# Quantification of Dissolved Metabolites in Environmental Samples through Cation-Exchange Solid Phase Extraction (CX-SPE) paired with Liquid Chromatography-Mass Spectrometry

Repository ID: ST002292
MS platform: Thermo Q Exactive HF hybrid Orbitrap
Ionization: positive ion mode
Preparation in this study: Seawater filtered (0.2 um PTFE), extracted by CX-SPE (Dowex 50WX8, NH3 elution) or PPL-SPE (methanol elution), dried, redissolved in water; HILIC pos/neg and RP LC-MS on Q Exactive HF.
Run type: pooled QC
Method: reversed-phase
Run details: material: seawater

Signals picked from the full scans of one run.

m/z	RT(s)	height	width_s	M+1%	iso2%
183.015	84	1.0e5	3	-	-
143.070	84	1.4e5	4	-	-
489.532	84	1.5e5	4	39	-
512.535	84	1.3e5	3	33	-
134.036	84	1.3e5	3	-	-
226.039	84	1.2e5	3	-	-
188.128	84	7.5e4	3	-	-
197.941	85	4.5e5	3	-	-
127.039	85	2.2e5	3	-	-
173.081	85	1.9e5	6	-	-
129.055	85	1.1e5	9	-	-
159.065	85	9.9e4	3	-	-
176.092	85	1.5e5	3	-	-
174.055	85	1.4e5	3	-	-
230.048	85	4.7e5	2	-	-
141.055	85	1.3e5	4	-	-
340.000	85	7.7e4	3	-	-
155.045	86	1.0e5	4	-	-
350.012	86	1.2e5	3	-	-
391.038	86	1.1e5	3	-	-
160.133	86	8.7e4	3	-	-
231.170	86	8.3e4	3	-	-
236.164	86	8.1e4	5	-	-
163.050	87	1.0e5	6	-	-
180.102	87	2.7e5	4	-	-
218.092	87	1.4e5	3	-	-
330.212	87	1.3e5	3	-	-
142.086	88	1.8e5	5	-	-
183.149	88	1.0e5	3	-	-
139.087	88	8.1e4	3	-	-
202.144	88	7.7e4	5	-	-
130.065	88	4.4e5	4	-	-
215.090	88	5.9e5	49	-	-
155.118	88	1.6e5	3	-	-
193.107	88	8.7e4	3	-	-
146.060	89	2.6e5	3	-	-
125.060	89	1.6e5	5	-	-
229.155	89	1.3e5	5	-	-
238.165	89	1.1e5	2	-	-
135.055	89	1.0e5	3	-	-
210.134	89	8.3e4	2	-	-
198.149	89	1.9e5	3	-	-
127.076	89	2.5e5	4	-	-
155.070	89	1.4e5	4	-	-
171.065	89	1.4e5	4	-	-
110.522	89	1.3e5	5	-	-
153.055	89	9.1e4	21	-	-
250.033	90	9.7e4	3	-	-
200.005	90	8.8e4	3	-	-
172.133	90	3.7e5	3	-	-
128.107	90	2.7e5	9	-	-
214.902	90	1.0e5	4	-	-
167.107	90	2.1e5	17	-	-
210.149	90	1.7e5	4	-	-
253.118	90	1.1e5	4	-	-
209.139	91	3.5e5	3	-	-
254.196	91	2.0e5	3	-	-
226.165	91	1.2e5	3	-	-
231.120	91	2.4e5	3	-	-
149.023	91	3.6e5	17	-	-
245.100	91	1.0e5	3	-	-
169.086	91	7.7e4	20	-	-
201.110	92	1.4e5	3	-	-
196.155	92	9.4e4	3	-	-
240.144	92	9.3e4	3	-	-
179.128	92	2.8e5	3	-	-
224.186	92	1.5e5	3	-	-
148.039	92	7.5e4	4	-	-
223.108	92	1.1e5	4	-	-
216.159	93	1.1e5	5	-	-
170.118	93	5.6e5	3	8	-
214.110	93	2.0e5	1	-	-
147.102	93	1.1e5	3	-	-
214.902	93	1.1e5	5	-	-
126.972	93	8.9e4	208	-	-
210.113	93	7.8e4	5	-	-
99.014	93	7.8e4	3	-	-
194.175	94	7.0e5	5	11	-
117.091	94	1.4e5	3	-	-
141.091	94	3.0e5	4	-	-
131.107	94	1.7e5	4	-	-
113.096	94	2.3e5	3	-	-
166.144	94	1.0e5	5	-	-
260.002	94	9.1e4	38	-	-
135.055	94	9.1e4	3	-	-
131.070	95	9.9e4	11	-	-
225.110	95	1.4e5	12	-	-
173.129	95	9.6e4	3	-	-
182.013	95	1.1e5	16	-	-
163.050	96	2.5e5	4	-	-
248.186	96	1.6e5	10	-	-
99.014	96	8.3e4	2	-	-
143.534	96	1.2e5	8	-	-
231.171	96	1.1e5	4	-	-
138.091	96	1.6e5	4	-	-
110.522	97	1.3e5	8	-	-
185.117	97	8.8e4	10	-	-
110.060	97	4.1e5	8	-	-
220.082	97	2.9e5	3	-	-
167.045	97	1.0e5	3	-	-
136.073	97	3.5e5	3	-	-
248.113	97	1.6e5	3	-	-
96.081	97	1.4e5	3	-	-
189.076	97	1.1e5	9	-	-
206.102	98	2.6e5	9	-	-
158.118	98	1.7e5	4	-	-
229.069	98	1.0e5	9	-	-
321.131	98	1.2e5	3	-	-
161.065	98	1.1e5	3	-	-
237.124	98	1.8e5	4	-	-
218.139	98	1.6e5	3	-	-
159.149	98	1.4e5	3	-	-
154.086	98	1.1e5	5	-	-
155.042	98	1.1e5	9	-	-
172.097	98	1.0e5	4	-	-
272.044	98	8.8e4	3	-	-
157.086	98	8.5e4	6	-	-
277.098	98	7.8e4	20	-	-
129.055	99	5.4e5	3	-	-
211.058	99	4.3e5	10	-	-
226.039	99	2.1e5	3	-	-
134.036	99	1.6e5	3	-	-
235.040	99	1.6e5	3	-	-
234.134	99	1.5e5	10	-	-
147.065	99	1.3e5	3	-	-
169.047	99	1.1e5	3	-	-
131.534	99	1.1e5	2	-	-
154.550	99	9.6e4	3	-	-
133.086	99	5.1e5	3	-	-
198.008	99	1.3e5	3	-	-
268.049	99	9.7e4	9	-	-
360.223	99	8.9e4	4	-	-
188.128	99	8.2e4	4	-	-
113.006	99	7.7e4	3	-	-
204.087	99	3.6e5	3	-	-
232.118	99	2.3e5	2	-	-
174.055	100	4.2e5	4	12	-
229.126	100	8.4e4	4	-	-
182.118	100	1.2e5	6	-	-
489.040	100	1.0e5	6	-	-
342.213	100	2.7e5	3	14	-
99.014	100	8.1e4	4	-	-
297.155	101	2.2e5	3	-	-
319.137	101	1.9e5	3	-	-
178.108	101	1.2e5	3	-	-
351.033	101	1.2e5	3	-	-
392.059	101	9.8e4	3	-	-
180.990	101	8.2e4	148	-	-
286.051	101	2.9e5	3	17	-
191.128	101	1.2e5	4	-	-
136.112	101	2.2e5	4	-	-
213.110	101	2.2e5	3	-	-
214.070	101	1.7e5	5	-	-
236.186	101	1.4e5	4	-	-
111.044	102	3.2e5	4	-	-
99.014	102	8.4e4	3	-	-
214.902	102	9.9e4	4	-	-
112.076	102	4.3e5	4	8	-
258.170	103	4.2e5	3	14	-
190.144	103	1.3e5	3	-	-
192.138	103	9.6e4	5	-	-
245.136	103	9.3e4	7	-	-
136.039	103	1.1e5	3	-	-
308.171	103	1.1e5	3	-	-
110.522	103	1.2e5	5	-	-
223.154	103	8.4e4	7	-	-
147.055	103	3.6e5	3	-	-
139.050	103	2.3e5	3	-	-
189.066	104	1.5e5	4	-	-
136.051	104	1.3e5	3	-	-
156.049	104	1.0e5	4	-	-
184.133	104	6.6e5	4	11	-
156.138	104	1.8e5	3	-	-
208.118	104	7.9e4	3	-	-
191.092	105	2.1e5	6	-	-
220.097	105	7.6e4	4	-	-
340.197	105	7.6e4	4	-	-
163.039	105	3.9e5	3	-	-
261.028	105	1.6e5	4	-	-
144.541	105	1.2e5	4	-	-
210.170	105	1.2e5	5	-	-
300.017	105	1.1e5	3	-	-
270.065	105	1.1e5	3	-	-
243.018	105	1.0e5	3	-	-
222.097	105	6.8e5	3	9	-
101.024	105	5.8e5	3	-	-
213.073	105	5.3e5	3	-	-
205.071	105	4.6e5	3	-	-
284.044	105	3.2e5	3	11	-
119.034	105	3.0e5	3	-	-
250.129	105	2.6e5	3	-	-
236.149	105	1.9e5	3	-	-
142.526	105	1.5e5	2	-	-
105.055	105	1.3e5	3	-	-
193.144	106	5.2e5	5	11	-
238.201	106	4.3e5	5	14	-
151.531	106	3.2e5	3	14	-
214.110	106	1.7e5	3	-	-
277.096	106	8.9e4	5	-	-
120.081	106	2.5e5	4	-	-
